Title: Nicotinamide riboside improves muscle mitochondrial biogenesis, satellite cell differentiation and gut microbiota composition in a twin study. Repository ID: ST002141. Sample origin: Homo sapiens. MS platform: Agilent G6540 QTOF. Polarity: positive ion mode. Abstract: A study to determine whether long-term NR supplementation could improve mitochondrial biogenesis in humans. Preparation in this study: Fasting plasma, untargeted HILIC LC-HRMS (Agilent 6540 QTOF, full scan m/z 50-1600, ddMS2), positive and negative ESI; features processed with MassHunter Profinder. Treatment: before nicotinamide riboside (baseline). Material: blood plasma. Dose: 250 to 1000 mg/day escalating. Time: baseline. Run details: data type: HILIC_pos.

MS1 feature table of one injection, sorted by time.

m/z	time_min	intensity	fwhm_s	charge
203.064	3.19	7.4e2	20	-
322.287	3.19	4.5e2	3	-
107.069	3.19	3.8e2	7	-
195.147	3.20	4.8e2	7	-
365.346	3.20	4.3e2	10	-
168.122	3.21	6.4e2	17	-
290.282	3.21	4.7e2	6	-
90.935	3.21	4.2e2	5	-
147.054	3.21	3.8e2	5	-
337.143	3.22	6.5e2	7	-
60.080	3.22	6.4e2	6	-
316.319	3.22	4.2e2	7	-
601.470	3.22	4.0e2	7	-
659.508	3.22	3.8e2	5	-
336.314	3.23	9.6e2	4	-
409.372	3.23	7.2e2	7	-
309.299	3.23	4.9e2	8	-
213.143	3.23	4.0e2	4	-
520.339	3.23	4.0e2	6	-
195.184	3.25	4.0e2	6	-
283.174	3.25	3.8e2	8	-
112.896	3.26	8.3e2	2	-
466.294	3.26	7.1e2	5	1
702.542	3.26	5.8e2	3	-
153.138	3.26	5.2e2	11	-
541.447	3.26	4.5e2	8	-
422.303	3.27	1.2e3	3	-
190.913	3.27	1.2e3	2	-
274.874	3.27	8.5e2	2	-
526.757	3.27	8.0e2	2	-
266.152	3.27	7.9e2	4	-
230.184	3.27	6.4e2	4	-
189.053	3.28	1.1e3	4	-
376.297	3.28	1.0e3	2	-
610.716	3.28	9.0e2	2	-
701.407	3.28	8.8e2	7	1
862.600	3.28	8.3e2	2	-
377.322	3.28	7.5e2	3	-
243.289	3.28	6.3e2	7	-
183.006	3.29	9.9e2	4	-
630.690	3.29	6.6e2	7	-
1136.452	3.29	4.4e2	5	-
603.522	3.29	4.3e2	3	-
80.993	3.30	1.4e3	7	-
1382.342	3.30	1.1e3	6	1
1386.338	3.30	1.1e3	6	-
798.612	3.30	1.0e3	7	-
1215.421	3.30	1.0e3	6	-
922.553	3.30	8.0e2	5	1
1004.519	3.30	5.5e2	6	-
1088.479	3.30	4.7e2	5	-
1216.419	3.31	2.0e3	6	-
1298.381	3.31	1.5e3	6	-
547.361	3.31	1.4e3	9	1
1218.416	3.31	1.4e3	6	1
882.570	3.31	1.1e3	7	-
385.271	3.31	1.1e3	10	1
1089.478	3.31	9.1e2	6	1
1341.361	3.31	7.3e2	5	1
575.488	3.31	7.2e2	2	1
416.286	3.31	6.3e2	7	-
462.768	3.31	5.2e2	5	-
1304.371	3.31	4.9e2	5	-
505.327	3.31	4.9e2	3	-
1007.514	3.31	4.3e2	6	-
837.591	3.31	4.1e2	4	1
1384.339	3.32	1.8e3	6	-
473.324	3.32	9.8e2	9	-
1550.263	3.32	8.5e2	6	1
546.728	3.32	8.0e2	7	-
1467.306	3.32	6.8e2	5	-
1472.292	3.32	5.5e2	4	-
1425.317	3.32	4.7e2	4	-
1047.991	3.32	4.6e2	4	-
1468.301	3.33	1.6e3	6	1
503.335	3.33	1.5e3	9	-
1552.264	3.33	1.5e3	6	1
445.292	3.33	1.2e3	8	-
1131.458	3.33	9.5e2	6	-
1257.399	3.33	7.5e2	6	1
921.555	3.33	7.3e2	6	-
543.733	3.33	6.9e2	4	-
1512.276	3.33	5.7e2	3	-
635.410	3.33	5.4e2	10	-
603.518	3.33	4.3e2	5	-
1510.789	3.33	4.3e2	5	2
1384.831	3.33	4.1e2	6	1
1260.392	3.33	3.7e2	4	-
459.308	3.34	2.0e3	9	1
628.690	3.34	1.9e3	7	-
533.345	3.34	8.6e2	8	-
714.649	3.34	8.0e2	7	-
1173.436	3.34	7.7e2	6	1
621.396	3.34	7.1e2	9	-
561.375	3.34	5.8e2	9	-
968.535	3.34	5.0e2	4	-
126.919	3.34	4.2e2	7	-
417.283	3.34	4.1e2	5	-
1593.252	3.34	4.1e2	4	1
53.921	3.34	3.8e2	2	-
371.255	3.35	1.9e3	9	1
1214.420	3.35	1.6e3	7	-
156.042	3.35	1.5e3	9	-
401.266	3.35	1.4e3	7	-
429.297	3.35	1.3e3	5	1
1134.456	3.35	1.3e3	6	1
1217.418	3.35	1.1e3	8	-
1005.515	3.35	1.1e3	6	1
1426.319	3.35	8.2e2	5	1
577.371	3.35	7.9e2	9	-
1299.381	3.35	7.7e2	6	-
294.843	3.35	7.0e2	4	-
545.728	3.35	5.1e2	6	-
233.079	3.35	5.0e2	7	-
1509.284	3.35	4.3e2	5	-
605.400	3.35	3.9e2	5	-
277.106	3.35	3.9e2	7	-
1551.759	3.35	3.8e2	2	1
1172.439	3.35	3.8e2	4	-
966.533	3.36	1.2e3	7	-
489.320	3.36	1.1e3	8	-
1466.305	3.36	1.0e3	6	-
517.350	3.36	9.0e2	8	-
376.808	3.36	9.0e2	6	-
1385.341	3.36	7.9e2	6	-
1510.285	3.36	7.5e2	5	-
504.336	3.36	7.2e2	4	-
592.391	3.36	6.0e2	5	-
1344.357	3.36	4.6e2	4	-
711.660	3.36	4.0e2	7	-
1220.411	3.36	4.0e2	5	-
591.388	3.37	9.1e2	9	-
884.577	3.37	3.8e2	4	-
196.074	3.38	1.6e3	3	-
150.128	3.38	4.3e2	13	-
357.240	3.39	9.9e2	5	-
466.289	3.39	6.7e2	4	-
497.424	3.39	4.3e2	5	-
129.102	3.40	4.9e2	7	-
409.373	3.40	4.6e2	6	-
446.294	3.40	3.8e2	9	-
857.575	3.41	1.5e3	2	-
136.112	3.41	1.1e3	6	-
966.217	3.41	9.6e2	4	-
922.362	3.41	9.5e2	4	-
903.430	3.41	8.5e2	4	-
899.429	3.41	8.2e2	3	-
926.353	3.41	8.0e2	3	-
962.221	3.41	7.7e2	4	-
905.424	3.41	6.9e2	4	-
316.318	3.41	6.1e2	3	-
195.185	3.41	5.1e2	20	-
453.400	3.41	4.5e2	8	-
227.175	3.41	4.3e2	6	-
282.281	3.41	4.2e2	7	-
157.133	3.41	4.1e2	5	-
939.291	3.41	3.7e2	2	-
130.159	3.42	1.9e3	5	-
1010.071	3.42	1.7e3	3	-
882.497	3.42	1.6e3	2	-
350.325	3.42	1.6e3	4	-
859.571	3.42	1.5e3	2	-
1004.077	3.42	1.5e3	3	-
838.641	3.42	1.5e3	2	-
817.712	3.42	1.5e3	2	-
836.644	3.42	1.4e3	2	-
512.416	3.42	1.3e3	7	-
796.782	3.42	1.2e3	2	-
1012.068	3.42	1.2e3	3	-
880.501	3.42	1.2e3	3	-
901.430	3.42	1.2e3	3	-
987.143	3.42	1.1e3	3	-
710.348	3.42	1.1e3	4	-
945.285	3.42	1.1e3	4	-
784.282	3.42	9.9e2	3	-
408.626	3.42	8.9e2	13	-
798.778	3.42	8.9e2	2	-
964.218	3.42	8.4e2	4	-
924.357	3.42	8.3e2	4	-
947.282	3.42	8.2e2	4	-
943.290	3.42	8.2e2	4	-
863.565	3.42	7.8e2	3	-
794.784	3.42	7.7e2	2	-
364.339	3.42	7.6e2	7	-
1014.066	3.42	7.5e2	3	-
968.213	3.42	6.3e2	4	-
989.138	3.42	6.2e2	3	-
1231.867	3.42	6.0e2	2	-
786.277	3.42	5.9e2	3	-
227.157	3.42	5.7e2	8	-
983.149	3.42	4.8e2	4	-
1233.866	3.42	4.0e2	2	-
334.694	3.43	1.7e3	13	-
486.553	3.43	1.6e3	11	-
484.555	3.43	1.6e3	5	-
558.488	3.43	1.4e3	5	-
560.485	3.43	1.3e3	5	-
488.550	3.43	1.2e3	7	-
985.147	3.43	1.1e3	3	-
412.620	3.43	1.1e3	13	-
